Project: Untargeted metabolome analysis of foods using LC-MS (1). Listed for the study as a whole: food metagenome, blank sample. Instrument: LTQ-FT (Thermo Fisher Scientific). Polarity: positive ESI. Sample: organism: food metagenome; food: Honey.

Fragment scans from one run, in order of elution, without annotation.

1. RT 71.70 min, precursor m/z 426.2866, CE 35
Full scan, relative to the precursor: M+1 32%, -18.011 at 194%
"255.109","13"; "269.070","7"; "283.196","8"; "300.109","5"; "311.386","25"; "319.316","5"; "335.968","5"; "345.949","13"; "363.317","9"; "366.303","16"; "382.112","22"; "383.875","6"; "385.204","7"; "403.151","9"; "404.654","20"; "408.255","100"; "409.393","24"; "417.043","12"

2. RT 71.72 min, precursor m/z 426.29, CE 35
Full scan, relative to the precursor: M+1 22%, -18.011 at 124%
"131.044","11"; "167.810","52"; "183.016","25"; "195.125","9"; "215.197","18"; "245.139","16"; "278.053","13"; "291.267","15"; "307.258","32"; "340.952","32"; "355.225","12"; "366.766","6"; "369.200","14"; "391.175","13"; "408.279","100"; "409.288","15"; "417.010","43"

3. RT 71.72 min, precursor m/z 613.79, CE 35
"218.866","39"; "228.881","24"; "267.802","26"; "275.285","33"; "315.212","72"; "329.220","27"; "448.009","35"; "450.857","22"; "453.371","41"; "493.454","30"; "515.267","70"; "523.163","91"; "551.393","40"; "568.389","25"; "571.063","32"; "595.177","100"; "596.090","93"; "603.681","33"

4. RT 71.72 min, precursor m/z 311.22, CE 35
"169.131","5"; "185.102","4"; "195.101","3"; "197.119","4"; "207.052","3"; "211.113","5"; "213.155","3"; "220.984","6"; "223.029","3"; "237.220","3"; "239.141","3"; "251.129","3"; "265.109","8"; "269.328","3"; "275.239","20"; "293.170","100"; "294.073","4"; "301.934","4"

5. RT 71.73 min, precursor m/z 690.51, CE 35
"297.107","27"; "469.513","18"; "475.153","17"; "510.004","30"; "528.452","100"; "567.212","19"; "575.921","30"; "581.857","33"; "600.250","51"; "602.600","72"; "609.239","14"; "632.519","27"; "648.143","70"; "651.899","18"; "655.372","17"; "661.855","24"; "662.854","13"; "673.471","76"

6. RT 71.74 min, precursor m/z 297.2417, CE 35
"171.105","2"; "196.986","4"; "206.923","3"; "239.267","4"; "242.927","6"; "251.221","5"; "253.229","3"; "261.167","5"; "279.173","100"; "280.104","3"; "288.165","14"

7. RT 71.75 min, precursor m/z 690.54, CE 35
"211.254","13"; "302.359","56"; "362.078","33"; "380.952","24"; "473.904","36"; "484.483","14"; "489.243","88"; "543.933","12"; "555.091","49"; "558.503","24"; "610.738","38"; "633.451","36"; "654.318","37"; "655.065","59"; "658.578","100"; "672.073","20"; "672.679","16"; "683.786","49"

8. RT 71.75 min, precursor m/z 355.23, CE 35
"209.257","2"; "228.104","4"; "255.204","2"; "257.194","2"; "264.995","8"; "267.294","4"; "295.079","5"; "309.231","2"; "314.027","11"; "319.165","3"; "337.320","100"

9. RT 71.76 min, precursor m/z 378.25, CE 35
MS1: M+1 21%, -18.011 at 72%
"110.957","13"; "127.062","13"; "144.872","13"; "151.007","12"; "165.103","22"; "195.232","12"; "217.164","23"; "227.129","9"; "241.199","9"; "273.180","9"; "288.132","14"; "295.958","7"; "333.075","9"; "342.397","67"; "343.274","22"; "346.955","24"; "360.121","100"; "369.306","9"

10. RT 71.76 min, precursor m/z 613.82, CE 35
"234.107","23"; "365.344","24"; "385.248","91"; "439.279","29"; "450.905","47"; "452.528","35"; "463.682","66"; "481.428","34"; "483.175","39"; "523.440","70"; "530.323","45"; "552.197","43"; "555.023","25"; "572.737","31"; "583.192","57"; "595.183","24"; "596.069","100"; "596.718","35"

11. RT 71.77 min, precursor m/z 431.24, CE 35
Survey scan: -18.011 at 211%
"227.154","22"; "243.087","15"; "249.137","19"; "255.068","17"; "283.249","43"; "287.181","17"; "301.094","14"; "309.113","14"; "315.193","19"; "321.174","14"; "326.204","14"; "329.188","43"; "339.028","19"; "341.220","28"; "353.201","11"; "397.335","51"; "413.178","100"; "421.887","13"

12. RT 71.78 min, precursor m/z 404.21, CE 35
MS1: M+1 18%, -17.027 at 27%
"251.015","2"; "254.233","7"; "263.156","3"; "267.110","2"; "281.245","7"; "295.241","7"; "299.208","4"; "316.175","2"; "326.343","12"; "330.141","2"; "344.291","3"; "355.160","100"; "362.192","5"; "368.941","6"; "373.196","13"; "386.344","23"; "387.152","84"

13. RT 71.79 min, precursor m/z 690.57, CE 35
"302.334","36"; "492.805","20"; "510.193","31"; "527.323","29"; "576.966","100"; "644.252","15"; "673.448","35"

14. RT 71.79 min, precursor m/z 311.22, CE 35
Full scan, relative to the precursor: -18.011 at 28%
"185.007","3"; "194.861","3"; "197.191","2"; "211.151","2"; "220.908","4"; "221.760","4"; "247.110","4"; "250.996","3"; "253.129","4"; "265.293","2"; "275.266","8"; "283.214","3"; "293.175","100"; "302.076","3"

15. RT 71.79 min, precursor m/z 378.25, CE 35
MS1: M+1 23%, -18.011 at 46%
"124.874","12"; "146.841","12"; "155.095","12"; "178.820","11"; "198.141","17"; "199.201","8"; "253.845","8"; "265.318","8"; "288.190","32"; "289.268","10"; "291.182","10"; "300.049","11"; "320.194","13"; "328.667","7"; "343.269","13"; "360.202","100"; "361.081","12"; "368.888","8"

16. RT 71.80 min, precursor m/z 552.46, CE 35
"300.943","31"; "334.946","52"; "385.732","44"; "387.008","22"; "411.226","53"; "431.868","58"; "465.283","29"; "475.332","21"; "477.223","27"; "494.406","25"; "507.220","73"; "508.425","43"; "511.206","24"; "522.498","25"; "531.557","73"; "534.362","90"; "535.385","100"; "549.943","31"

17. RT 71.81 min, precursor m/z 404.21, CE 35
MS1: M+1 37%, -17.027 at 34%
"136.965","2"; "169.068","3"; "281.125","4"; "313.355","3"; "314.105","6"; "337.247","24"; "355.150","58"; "368.980","3"; "386.311","19"; "387.171","100"

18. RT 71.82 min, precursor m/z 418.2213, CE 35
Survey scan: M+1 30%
"281.034","6"; "369.246","7"; "383.116","3"; "387.119","100"; "400.290","3"

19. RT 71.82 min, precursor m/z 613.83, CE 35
"276.947","26"; "344.704","24"; "378.841","43"; "387.336","30"; "427.408","32"; "433.213","51"; "434.287","22"; "437.484","42"; "524.930","25"; "539.184","34"; "550.071","53"; "553.514","67"; "565.998","35"; "577.568","46"; "578.573","23"; "586.048","27"; "595.201","78"; "596.427","100"

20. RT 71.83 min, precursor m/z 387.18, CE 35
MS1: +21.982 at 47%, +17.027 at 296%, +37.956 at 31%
"118.955","13"; "126.907","15"; "137.118","8"; "144.942","7"; "233.082","17"; "245.019","17"; "262.954","47"; "265.038","29"; "281.104","100"; "297.064","14"; "299.060","23"; "327.659","7"; "337.331","12"; "341.226","10"; "353.375","10"; "368.211","15"; "369.266","38"; "377.063","7"

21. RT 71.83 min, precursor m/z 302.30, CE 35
"266.294","3"; "284.242","100"; "284.991","5"

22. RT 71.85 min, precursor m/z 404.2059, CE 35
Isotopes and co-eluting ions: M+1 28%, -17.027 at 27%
"281.292","2"; "314.082","3"; "337.223","9"; "355.163","29"; "369.165","4"; "373.059","3"; "386.381","19"; "387.138","100"

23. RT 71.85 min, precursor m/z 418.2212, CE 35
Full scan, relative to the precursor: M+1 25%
"263.020","3"; "267.067","3"; "281.127","7"; "369.252","5"; "387.200","100"

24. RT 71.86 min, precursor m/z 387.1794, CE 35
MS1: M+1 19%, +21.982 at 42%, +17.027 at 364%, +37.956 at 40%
"118.841","15"; "126.959","36"; "144.810","6"; "179.969","5"; "193.228","5"; "214.978","10"; "233.092","13"; "244.953","28"; "262.919","40"; "265.185","37"; "267.237","5"; "275.080","5"; "281.123","100"; "297.177","9"; "298.969","6"; "308.883","6"; "351.317","5"; "369.205","52"

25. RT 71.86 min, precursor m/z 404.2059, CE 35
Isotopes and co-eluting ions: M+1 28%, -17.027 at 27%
"172.851","3"; "213.092","3"; "284.931","3"; "289.859","2"; "297.140","2"; "302.081","2"; "312.944","3"; "314.208","2"; "317.813","2"; "337.175","3"; "342.334","2"; "345.257","2"; "356.018","15"; "359.020","2"; "370.350","3"; "386.984","9"; "388.070","100"

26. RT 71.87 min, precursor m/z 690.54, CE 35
"302.256","7"; "303.220","54"; "360.991","9"; "364.989","10"; "371.347","8"; "401.990","13"; "424.228","30"; "519.229","11"; "521.092","32"; "594.086","9"; "626.283","24"; "655.024","15"; "660.628","17"; "669.930","100"; "671.124","9"; "672.038","90"; "672.663","35"; "673.427","8"

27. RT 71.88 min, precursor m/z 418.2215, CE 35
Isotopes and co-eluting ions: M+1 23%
"267.003","2"; "281.118","5"; "369.146","4"; "387.163","100"

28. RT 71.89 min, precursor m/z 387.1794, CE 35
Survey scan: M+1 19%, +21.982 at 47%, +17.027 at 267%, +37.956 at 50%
"118.913","14"; "126.943","19"; "137.006","11"; "145.142","18"; "223.230","5"; "233.024","17"; "245.119","17"; "262.979","53"; "265.247","29"; "281.000","100"; "283.061","7"; "295.222","5"; "300.307","5"; "323.064","5"; "350.838","5"; "368.377","13"; "369.225","40"; "378.273","8"

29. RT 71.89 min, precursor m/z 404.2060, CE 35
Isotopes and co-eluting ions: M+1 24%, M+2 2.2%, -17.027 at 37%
"123.947","4"; "302.300","5"; "352.042","4"; "386.188","2"; "387.046","6"; "388.075","100"

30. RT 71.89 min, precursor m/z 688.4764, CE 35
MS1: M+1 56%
"302.312","100"; "327.218","3"; "517.263","5"; "567.165","8"; "575.718","5"; "592.186","5"; "651.998","3"; "661.009","11"; "670.229","3"

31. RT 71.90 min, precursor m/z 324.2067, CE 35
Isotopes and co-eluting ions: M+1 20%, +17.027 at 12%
"212.043","3"; "268.130","100"

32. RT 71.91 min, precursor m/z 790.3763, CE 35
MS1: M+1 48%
"488.113","30"; "685.142","13"; "686.427","20"; "716.397","40"; "764.059","44"; "772.552","100"

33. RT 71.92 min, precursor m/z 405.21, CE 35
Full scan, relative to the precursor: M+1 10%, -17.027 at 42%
"315.060","3"; "338.412","2"; "356.187","8"; "370.380","4"; "387.460","13"; "388.100","100"; "396.104","3"

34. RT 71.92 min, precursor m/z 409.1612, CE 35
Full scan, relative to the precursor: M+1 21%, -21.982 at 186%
"142.838","10"; "203.157","11"; "217.974","8"; "245.122","18"; "270.952","21"; "278.991","21"; "283.221","6"; "289.116","84"; "290.133","16"; "305.303","9"; "319.259","17"; "321.340","10"; "322.944","8"; "340.375","7"; "349.176","8"; "379.264","46"; "390.676","100"; "399.493","22"

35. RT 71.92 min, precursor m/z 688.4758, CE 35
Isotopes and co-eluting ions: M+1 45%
"266.256","2"; "284.294","15"; "302.330","100"; "410.114","2"; "471.364","2"; "525.361","3"

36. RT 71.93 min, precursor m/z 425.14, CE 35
"221.141","6"; "222.008","9"; "262.727","10"; "280.182","12"; "303.298","8"; "305.155","7"; "311.150","11"; "313.128","12"; "335.137","6"; "359.147","27"; "364.378","24"; "380.049","8"; "381.226","11"; "384.305","10"; "389.103","19"; "406.131","49"; "407.283","100"; "408.244","8"

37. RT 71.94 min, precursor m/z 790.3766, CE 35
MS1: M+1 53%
"317.030","40"; "351.201","18"; "486.310","12"; "507.305","13"; "540.373","17"; "609.903","16"; "652.280","29"; "654.524","26"; "715.659","54"; "754.290","33"; "770.680","67"; "776.501","100"

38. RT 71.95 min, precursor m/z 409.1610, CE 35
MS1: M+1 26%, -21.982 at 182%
"198.924","5"; "222.895","9"; "229.016","2"; "289.208","100"; "328.192","16"; "351.181","13"; "353.331","9"; "363.253","10"; "380.466","8"; "390.225","34"; "391.331","44"

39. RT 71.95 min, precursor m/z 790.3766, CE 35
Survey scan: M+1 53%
"407.456","18"; "419.051","14"; "447.088","28"; "481.306","21"; "499.888","14"; "565.522","33"; "593.171","33"; "595.324","23"; "598.870","28"; "631.414","100"; "646.547","22"; "719.627","13"; "733.071","23"; "754.558","23"; "761.022","17"; "763.443","51"; "773.017","61"; "774.577","45"

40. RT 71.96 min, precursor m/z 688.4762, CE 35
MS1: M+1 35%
"284.353","15"; "302.355","100"

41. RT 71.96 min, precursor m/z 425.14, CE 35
"141.868","12"; "216.150","20"; "225.140","12"; "249.045","17"; "254.201","22"; "263.125","10"; "273.168","11"; "310.082","17"; "331.238","19"; "352.685","22"; "362.094","11"; "365.262","25"; "379.218","21"; "382.408","11"; "388.750","19"; "406.318","83"; "407.245","100"; "408.381","17"

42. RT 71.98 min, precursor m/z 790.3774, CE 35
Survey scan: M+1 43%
"359.170","100"; "390.457","15"; "404.446","91"; "607.389","37"; "623.300","39"; "654.591","83"; "669.977","57"; "694.322","37"; "723.842","57"; "771.277","58"; "773.504","39"

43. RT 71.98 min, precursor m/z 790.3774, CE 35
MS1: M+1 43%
"285.691","36"; "388.962","16"; "405.440","100"; "410.305","35"; "445.286","16"; "449.231","26"; "611.110","10"; "628.957","34"; "733.146","76"; "739.649","73"; "772.611","20"; "774.447","55"

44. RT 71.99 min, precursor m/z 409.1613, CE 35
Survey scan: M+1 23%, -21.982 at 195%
"245.064","4"; "274.235","3"; "279.241","2"; "289.191","100"; "290.330","7"; "320.849","3"; "339.789","4"; "346.232","3"; "361.071","3"; "363.133","3"; "379.214","9"; "381.373","5"; "389.312","3"; "391.279","22"; "392.254","7"

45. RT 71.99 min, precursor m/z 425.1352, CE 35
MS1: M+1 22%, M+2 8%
"213.980","6"; "304.966","5"; "306.197","16"; "309.227","13"; "317.349","22"; "323.014","7"; "327.233","5"; "334.267","34"; "335.165","8"; "342.307","19"; "363.134","13"; "365.350","11"; "380.372","8"; "381.405","11"; "389.415","22"; "397.463","12"; "406.331","50"; "407.338","100"

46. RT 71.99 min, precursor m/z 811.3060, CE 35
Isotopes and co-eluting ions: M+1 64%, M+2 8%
"419.128","6"; "425.189","12"; "512.676","16"; "529.282","9"; "617.131","12"; "663.384","4"; "683.374","8"; "691.278","17"; "706.501","8"; "721.657","17"; "729.478","10"; "747.205","12"; "765.701","17"; "775.192","9"; "783.983","22"; "786.581","27"; "793.430","100"; "802.768","23"

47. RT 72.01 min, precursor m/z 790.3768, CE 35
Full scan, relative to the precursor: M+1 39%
"423.688","23"; "458.468","16"; "481.189","9"; "549.402","9"; "598.954","33"; "605.230","27"; "611.094","16"; "731.669","27"; "735.502","100"; "754.282","66"; "772.996","9"; "773.882","59"

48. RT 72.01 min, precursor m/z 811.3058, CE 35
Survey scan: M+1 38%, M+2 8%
"359.364","15"; "406.167","21"; "425.176","39"; "466.380","51"; "487.210","21"; "507.228","23"; "523.654","22"; "571.416","32"; "636.970","39"; "637.598","23"; "667.437","51"; "695.147","23"; "736.379","100"; "750.563","27"; "751.362","17"; "775.638","52"; "792.329","48"; "793.515","47"

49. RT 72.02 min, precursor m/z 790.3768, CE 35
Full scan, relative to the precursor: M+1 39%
"434.493","66"; "548.201","24"; "647.792","33"; "679.956","10"; "703.660","20"; "768.659","100"

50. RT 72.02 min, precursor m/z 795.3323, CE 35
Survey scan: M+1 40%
"295.062","4"; "409.342","100"; "697.184","5"; "747.691","4"; "777.024","33"; "780.080","4"; "785.314","7"

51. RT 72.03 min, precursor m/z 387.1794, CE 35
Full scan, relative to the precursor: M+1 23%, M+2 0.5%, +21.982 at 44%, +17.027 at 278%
"119.032","21"; "127.016","23"; "127.927","11"; "144.846","14"; "232.953","13"; "234.062","18"; "244.912","14"; "246.151","18"; "262.981","43"; "263.967","54"; "265.180","20"; "266.311","13"; "277.296","8"; "281.050","88"; "282.182","100"; "297.804","11"; "326.196","6"; "370.175","29"

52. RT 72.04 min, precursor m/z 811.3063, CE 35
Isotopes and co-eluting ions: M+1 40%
"350.148","17"; "409.383","18"; "423.353","49"; "425.178","83"; "525.249","27"; "589.263","27"; "614.042","17"; "622.339","19"; "644.988","21"; "732.795","23"; "775.541","100"; "782.135","59"; "793.639","71"

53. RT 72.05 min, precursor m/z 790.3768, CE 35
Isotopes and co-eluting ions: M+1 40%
"585.450","15"; "599.086","88"; "773.877","100"; "774.525","61"

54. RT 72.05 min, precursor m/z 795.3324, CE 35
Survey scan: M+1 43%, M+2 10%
"265.890","4"; "409.231","100"; "621.211","3"; "735.039","3"; "777.003","5"

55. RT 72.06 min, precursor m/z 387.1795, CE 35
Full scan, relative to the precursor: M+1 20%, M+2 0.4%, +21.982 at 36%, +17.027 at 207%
"119.006","32"; "126.891","25"; "127.976","7"; "145.910","4"; "216.188","5"; "233.084","25"; "233.957","9"; "245.798","14"; "248.985","8"; "263.050","17"; "264.045","57"; "265.292","10"; "266.184","18"; "281.145","100"; "282.218","87"; "369.231","15"; "370.203","18"; "371.086","4"

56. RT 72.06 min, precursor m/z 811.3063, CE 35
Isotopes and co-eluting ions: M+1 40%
"312.265","15"; "401.117","23"; "425.880","33"; "477.415","38"; "524.896","30"; "621.271","44"; "668.207","31"; "682.481","32"; "692.506","53"; "721.991","29"; "732.075","71"; "749.464","26"; "775.456","100"; "776.096","30"; "780.467","25"; "788.572","42"; "794.084","77"; "794.737","24"

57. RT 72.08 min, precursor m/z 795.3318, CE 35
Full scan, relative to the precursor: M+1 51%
"409.284","100"; "452.289","2"; "453.369","3"; "731.638","3"; "736.528","6"; "742.847","4"; "768.027","7"; "777.845","4"

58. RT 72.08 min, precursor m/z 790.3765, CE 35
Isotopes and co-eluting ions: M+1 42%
"313.072","17"; "335.901","23"; "450.407","18"; "629.552","28"; "630.386","28"; "654.160","34"; "679.833","34"; "706.298","25"; "737.031","49"; "742.484","23"; "748.148","13"; "755.117","25"; "774.150","100"; "774.896","36"; "777.321","35"

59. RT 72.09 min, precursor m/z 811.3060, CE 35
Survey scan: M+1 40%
"353.151","31"; "425.143","39"; "426.300","100"; "437.314","33"; "494.973","36"; "547.158","18"; "594.535","20"; "637.220","18"; "679.273","31"; "708.401","18"; "711.644","88"; "751.864","17"; "754.996","50"; "765.927","38"; "781.610","23"; "782.972","23"; "794.563","23"; "797.573","25"

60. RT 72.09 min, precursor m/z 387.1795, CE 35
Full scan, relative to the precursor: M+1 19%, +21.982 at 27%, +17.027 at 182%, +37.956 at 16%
"119.003","19"; "126.961","25"; "127.893","7"; "144.900","8"; "203.170","6"; "203.887","5"; "214.880","9"; "232.925","25"; "234.080","12"; "244.993","15"; "262.945","52"; "264.000","24"; "265.108","26"; "266.168","18"; "281.066","100"; "282.130","42"; "369.012","9"; "370.260","9"

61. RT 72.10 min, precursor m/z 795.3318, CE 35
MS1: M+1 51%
"409.409","100"; "410.324","53"; "458.521","7"; "468.279","5"; "722.316","9"; "737.593","18"; "760.573","7"; "768.265","27"; "778.070","40"

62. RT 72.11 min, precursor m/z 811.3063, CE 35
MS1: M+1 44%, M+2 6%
"293.244","18"; "312.087","20"; "425.115","13"; "469.253","22"; "584.529","26"; "632.378","6"; "651.842","21"; "657.500","43"; "715.120","13"; "772.059","100"; "779.270","17"; "796.660","7"

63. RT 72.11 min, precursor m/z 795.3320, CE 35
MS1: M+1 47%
"363.319","13"; "409.338","100"; "410.198","42"; "473.877","3"; "632.390","8"; "754.352","10"; "757.985","9"; "760.431","3"; "778.516","3"

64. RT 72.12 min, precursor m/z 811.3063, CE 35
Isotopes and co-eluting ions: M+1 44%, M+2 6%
"297.887","48"; "425.482","14"; "444.771","33"; "455.356","60"; "523.436","26"; "754.238","14"; "763.530","100"; "795.966","22"

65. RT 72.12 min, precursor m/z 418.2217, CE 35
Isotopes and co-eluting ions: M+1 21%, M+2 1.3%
"267.137","4"; "268.041","3"; "281.105","4"; "282.055","6"; "369.671","3"; "370.332","5"; "387.215","44"; "388.232","100"; "401.302","4"

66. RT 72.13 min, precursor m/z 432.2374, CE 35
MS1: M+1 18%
"267.069","5"; "281.167","8"; "369.270","6"; "387.095","100"

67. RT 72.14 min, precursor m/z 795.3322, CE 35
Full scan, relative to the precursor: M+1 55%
"343.397","6"; "392.370","3"; "409.361","55"; "410.339","100"; "509.597","9"; "575.462","9"; "605.074","24"; "639.365","5"; "716.237","8"; "743.484","10"; "760.784","25"; "778.167","8"

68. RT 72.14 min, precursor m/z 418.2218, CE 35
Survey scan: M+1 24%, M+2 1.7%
"281.139","4"; "282.185","3"; "369.183","2"; "370.160","7"; "387.090","39"; "388.154","100"

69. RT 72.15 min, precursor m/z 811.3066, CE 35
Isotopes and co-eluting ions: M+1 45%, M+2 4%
"427.155","69"; "429.217","30"; "457.094","71"; "495.307","21"; "591.417","35"; "629.637","45"; "711.032","14"; "732.050","37"; "740.696","79"; "759.380","37"; "784.626","51"; "785.413","87"; "795.324","100"; "804.352","75"

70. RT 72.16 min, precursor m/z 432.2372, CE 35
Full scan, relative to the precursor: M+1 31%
"263.074","2"; "267.073","5"; "281.078","10"; "369.264","6"; "387.183","100"; "414.307","2"

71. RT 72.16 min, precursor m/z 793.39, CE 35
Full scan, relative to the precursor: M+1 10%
"283.068","23"; "286.106","9"; "406.671","16"; "418.435","8"; "463.100","14"; "465.352","24"; "511.205","13"; "539.836","17"; "571.717","9"; "598.781","17"; "599.811","100"; "615.493","15"; "653.695","45"; "693.365","16"; "751.039","13"; "764.436","36"; "774.936","99"; "775.674","11"

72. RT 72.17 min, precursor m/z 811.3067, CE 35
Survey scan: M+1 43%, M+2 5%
"368.636","100"; "692.714","89"; "739.364","39"

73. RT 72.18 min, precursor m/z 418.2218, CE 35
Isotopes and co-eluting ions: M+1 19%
"281.066","5"; "282.053","4"; "370.167","4"; "387.277","37"; "388.139","100"

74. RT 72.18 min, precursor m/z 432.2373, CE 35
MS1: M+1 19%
"263.120","3"; "267.125","5"; "281.105","7"; "326.391","4"; "369.247","7"; "387.115","100"
